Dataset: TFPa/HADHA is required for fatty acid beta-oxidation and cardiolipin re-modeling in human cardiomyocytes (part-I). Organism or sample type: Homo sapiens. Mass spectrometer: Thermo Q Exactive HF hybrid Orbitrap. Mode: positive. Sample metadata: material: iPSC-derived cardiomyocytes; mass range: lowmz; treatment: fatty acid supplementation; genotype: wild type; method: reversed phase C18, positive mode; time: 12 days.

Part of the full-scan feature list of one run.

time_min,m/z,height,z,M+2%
0.44,172.133,1.5e6,1,-
0.44,335.106,1.5e6,1,-
0.44,203.139,1.2e6,-,-
0.44,281.222,1.0e6,1,-
0.44,160.043,7.1e5,-,-
0.44,180.102,7.0e5,-,-
0.44,279.206,7.0e5,-,-
0.44,217.154,6.7e5,-,-
0.44,131.162,5.5e5,-,-
0.44,241.191,4.6e5,-,-
0.44,221.201,4.5e5,-,-
0.44,217.191,4.4e5,-,-
0.44,357.088,2.6e5,-,-
0.44,380.164,2.5e5,-,-
0.44,176.070,2.4e5,-,-
0.44,155.107,2.4e5,-,-
0.44,188.128,2.3e5,-,-
0.44,183.102,2.0e5,-,-
0.44,274.201,2.0e5,-,-
0.45,160.076,8.7e5,-,-
0.45,186.149,7.4e5,-,-
0.45,183.149,7.0e5,-,-
0.45,198.149,6.7e5,-,-
0.45,293.222,5.4e5,-,-
0.45,216.159,3.7e5,-,-
0.45,193.144,3.4e5,-,-
0.45,291.101,3.0e5,-,-
0.45,138.128,3.0e5,-,-
0.45,261.217,2.6e5,-,-
0.45,198.177,2.2e5,-,-
0.45,133.076,2.0e5,-,-
0.45,231.206,1.9e5,-,-
0.45,170.154,1.7e5,-,-
0.45,242.175,1.6e5,-,-
0.46,235.217,7.8e5,1,-
0.46,288.217,7.6e5,-,-
0.46,295.238,6.2e5,1,-
0.46,367.132,2.3e5,-,-
0.46,221.165,2.1e5,-,-
0.47,230.175,5.9e5,-,-
0.47,251.185,5.6e5,-,-
0.47,212.165,5.4e5,-,-
0.47,144.982,4.3e5,-,-
0.47,165.048,3.2e5,-,-
0.47,275.233,2.2e5,-,-
0.48,309.253,1.4e6,1,-
0.48,325.220,5.6e5,-,-
0.48,386.189,5.5e5,1,-
0.48,217.107,3.4e5,-,-
0.48,200.164,3.1e5,-,-
0.48,209.201,2.8e5,-,-
0.48,146.980,2.1e5,-,-
0.48,149.060,4.1e5,-,-
0.48,233.078,4.1e5,-,-
0.48,334.222,2.4e5,-,-
0.48,306.191,2.4e5,-,-
0.48,311.146,2.2e5,-,-
0.48,357.253,2.0e5,-,-
0.48,216.195,2.0e5,-,-
0.49,252.217,2.1e6,1,-
0.49,141.000,1.9e6,-,-
0.49,289.248,1.8e6,1,-
0.49,266.172,9.0e5,-,-
0.49,229.141,5.6e5,-,-
0.49,131.107,5.5e5,-,-
0.49,183.092,1.7e5,-,-
0.50,154.122,2.0e6,-,-
0.50,307.238,4.4e5,1,-
0.50,288.228,1.9e5,-,-
0.51,194.117,4.8e5,-,-
0.51,323.269,3.8e5,1,-
0.51,214.180,1.9e5,-,-
0.52,224.128,2.2e5,-,-
0.52,167.993,1.8e5,-,-
0.53,316.248,1.1e6,1,-
0.54,321.253,3.8e5,1,-
0.54,360.274,2.4e5,-,-
0.54,144.138,1.9e5,-,-
0.55,228.196,6.3e5,1,-
0.55,259.147,5.0e5,-,-
0.55,214.074,2.3e5,-,-
0.55,273.253,2.1e5,-,-
0.55,250.177,1.8e5,-,-
0.55,290.074,4.2e5,-,-
0.55,261.110,3.3e5,-,-
0.55,163.075,3.2e5,-,-
0.55,283.180,2.6e5,-,-
0.55,239.128,2.5e5,-,-
0.55,257.168,2.4e5,-,-
0.55,284.185,2.2e5,-,-
0.55,435.167,2.2e5,-,-
0.55,292.073,2.2e5,-,-
0.55,203.121,2.1e5,-,-
0.56,292.175,3.0e5,-,-
0.57,368.279,4.3e5,1,-
0.57,236.167,3.7e5,-,-
0.57,340.248,3.6e5,1,-
0.57,273.091,1.7e5,-,-
0.58,345.203,3.4e5,1,-
0.58,404.206,3.3e5,-,-
0.58,342.264,3.2e5,-,-
0.58,305.211,2.6e5,-,-
0.58,366.263,2.3e5,-,-
0.59,268.194,1.5e6,-,-
0.59,269.201,6.4e5,1,-
0.59,432.238,4.5e5,1,-
0.59,302.144,3.9e5,-,-
0.59,351.300,3.9e5,-,-
0.59,294.242,3.3e5,-,-
0.59,334.235,2.8e5,1,-
0.59,387.180,2.8e5,-,-
0.59,220.934,2.3e5,-,-
0.59,272.222,1.9e5,-,-
0.59,243.243,1.7e5,-,-
0.60,336.251,2.7e5,-,-
0.60,314.269,2.5e5,-,-
0.60,167.013,1.8e5,-,-
0.62,420.297,2.1e6,-,-
0.62,141.000,1.9e6,-,-
0.62,505.409,1.3e6,-,-
0.62,407.301,1.1e6,-,-
0.62,192.137,7.6e5,-,-
0.63,225.196,1.9e6,-,-
0.63,304.210,1.2e6,-,-
0.63,838.615,4.9e5,-,-
0.64,125.986,2.9e5,-,-
0.65,368.279,2.2e6,-,-
0.66,274.274,3.5e5,-,-
0.67,460.269,1.1e6,-,-
0.67,432.237,7.1e5,-,-
0.67,415.211,6.2e5,-,-
0.67,152.047,4.2e5,-,-
0.68,388.305,7.0e5,-,-
0.69,407.301,1.9e6,1,-
0.69,194.117,4.9e5,-,-
0.69,390.274,4.7e5,-,-
0.69,435.333,2.4e5,-,-
0.69,167.013,2.1e5,-,-
0.69,146.980,2.0e5,-,-
0.70,144.982,3.6e5,-,-
0.70,253.082,1.9e5,-,-
0.71,363.262,1.3e6,-,-
0.71,442.400,7.8e5,-,-
0.71,385.317,6.5e5,-,-
0.71,216.195,3.4e5,-,-
0.71,213.185,1.9e5,-,-
0.71,214.252,9.4e5,-,-
0.71,339.228,1.7e5,-,-
0.72,316.284,1.4e6,1,-
0.72,361.342,1.2e6,1,-
0.72,338.266,1.1e6,1,-
0.72,298.274,6.3e5,1,-
0.72,244.263,2.7e5,-,-
0.72,363.300,1.8e5,-,-
0.73,241.173,2.0e6,-,-
0.73,227.200,3.6e5,-,-
0.73,214.105,2.8e5,-,-
0.73,360.180,1.8e5,-,-
0.74,313.321,2.0e6,-,-
0.74,288.289,8.9e5,1,-
0.74,414.321,8.4e5,-,-
0.74,340.295,8.3e5,-,-
0.74,261.221,4.9e5,-,-
0.74,230.248,4.2e5,-,-
0.74,270.242,2.7e5,-,-
0.74,272.258,2.3e5,-,-
0.74,355.306,1.8e5,-,-
0.74,305.258,1.7e5,-,-
0.74,479.359,2.3e6,1,-
0.74,437.312,1.0e6,-,-
0.74,493.374,9.4e5,1,-
0.74,294.243,6.6e5,1,-
0.74,383.363,3.3e5,-,-
0.74,280.263,2.3e5,-,-
0.74,339.300,2.2e5,-,-
0.74,231.159,1.8e5,-,-
0.74,296.258,1.8e5,-,-
0.75,350.254,3.6e5,1,25
0.77,214.074,2.5e5,-,-
0.79,331.217,5.9e5,1,-
0.80,299.140,2.3e5,-,-
0.80,340.295,1.7e5,-,-
0.82,294.243,4.4e5,-,-
0.83,146.063,1.8e5,-,-
0.84,274.035,1.9e5,-,-
0.85,233.112,3.0e5,1,-
0.85,315.231,1.7e5,-,-
0.86,396.311,1.8e6,1,4
0.86,440.337,1.8e5,1,-
0.88,298.274,1.8e5,1,-
0.90,259.147,4.5e5,-,-
0.90,138.091,1.9e5,-,-
0.91,339.300,1.8e5,-,-
0.93,346.237,1.9e5,-,-
0.93,374.268,1.7e5,1,-
0.94,511.224,1.0e6,1,4
0.94,316.227,6.2e5,1,-
0.94,528.251,2.2e5,1,-
0.94,281.190,1.6e5,-,-
0.95,556.282,1.4e6,1,6
